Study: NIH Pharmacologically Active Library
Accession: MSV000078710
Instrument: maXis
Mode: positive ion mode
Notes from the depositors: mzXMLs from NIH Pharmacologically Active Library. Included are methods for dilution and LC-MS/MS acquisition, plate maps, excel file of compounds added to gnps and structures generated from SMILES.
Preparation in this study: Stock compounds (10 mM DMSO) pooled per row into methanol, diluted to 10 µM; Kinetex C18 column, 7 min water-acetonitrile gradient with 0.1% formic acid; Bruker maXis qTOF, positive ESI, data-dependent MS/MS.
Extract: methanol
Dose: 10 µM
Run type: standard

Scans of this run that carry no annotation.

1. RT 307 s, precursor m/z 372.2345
m/z 134.102(21), 151.101(15), 183.057(15), 184.052(19), 248.970(23), 251.155(22), 259.150(16), 316.189(17), 338.352(20), 340.178(16), 342.218(19), 353.271(17), 356.206(100), 357.220(27).

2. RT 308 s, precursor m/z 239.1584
m/z 105.052(26), 136.936(26), 138.035(24), 140.955(25), 141.059(24), 149.909(25), 156.079(42), 163.025(19), 167.142(22), 170.096(51), 171.103(100), 184.114(47), 185.136(19), 191.938(25).

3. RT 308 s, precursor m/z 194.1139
m/z 91.956(17), 98.098(16), 102.951(14), 106.065(14), 107.077(15), 121.929(14), 124.988(16), 134.059(68), 135.062(14), 144.878(20), 150.029(18), 150.054(43), 151.062(100), 166.086(42).

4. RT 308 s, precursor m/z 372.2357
m/z 102.927(29), 124.119(23), 134.098(27), 195.067(26), 235.127(27), 251.154(25), 253.091(25), 259.134(24), 264.092(26), 269.255(22), 352.269(24), 353.245(22), 356.208(100), 357.214(37).

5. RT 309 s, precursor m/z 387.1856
m/z 102.088(33), 105.070(41), 128.061(31), 134.070(31), 152.074(34), 175.015(100), 188.925(33), 223.118(27), 231.109(29), 248.010(31), 301.184(32), 307.221(30), 314.030(27), 384.246(31).

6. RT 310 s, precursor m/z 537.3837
m/z 113.103(46), 144.081(61), 160.083(50), 228.947(53), 230.108(44), 271.121(47), 347.047(47), 368.779(44), 383.190(43), 388.189(43), 411.191(51), 442.219(54), 443.874(54), 537.391(100).

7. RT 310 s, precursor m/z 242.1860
m/z 58.065(68), 82.868(42), 105.072(40), 105.984(37), 145.085(41), 161.061(50), 170.101(49), 171.104(41), 172.075(51), 172.114(100), 200.940(41), 214.078(34), 239.157(40), 242.189(54).

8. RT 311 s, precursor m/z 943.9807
m/z 158.964(67), 313.191(67), 340.178(68), 373.973(100), 390.255(78), 438.181(83), 444.310(91), 495.245(78), 497.262(72), 534.898(98), 657.172(76), 727.183(87), 730.020(81), 799.904(70).

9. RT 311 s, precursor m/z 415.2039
m/z 117.069(39), 119.085(100), 130.074(41), 133.066(44), 135.080(43), 142.184(44), 224.909(41), 238.122(43), 275.098(47), 295.358(50), 310.278(56), 323.218(42), 354.098(52), 362.011(39).

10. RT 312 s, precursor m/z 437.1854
m/z 102.016(6), 119.082(5), 135.077(6), 135.116(5), 166.032(6), 184.944(5), 203.016(6), 215.090(5), 233.064(5), 259.108(6), 303.122(10), 321.059(5), 414.734(5), 437.192(100).

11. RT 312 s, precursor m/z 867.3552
m/z 225.886(5), 290.032(4), 413.154(6), 415.334(5), 424.925(4), 437.193(6), 452.194(4), 453.067(5), 453.167(100), 453.906(5), 454.173(29), 455.166(17), 605.877(5), 651.768(4).

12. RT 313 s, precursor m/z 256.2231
m/z 89.059(56), 94.980(43), 107.083(72), 114.037(50), 119.086(56), 135.079(100), 142.997(47), 146.961(58), 154.989(61), 156.044(43), 177.087(46), 183.100(47), 186.071(43), 243.169(47).
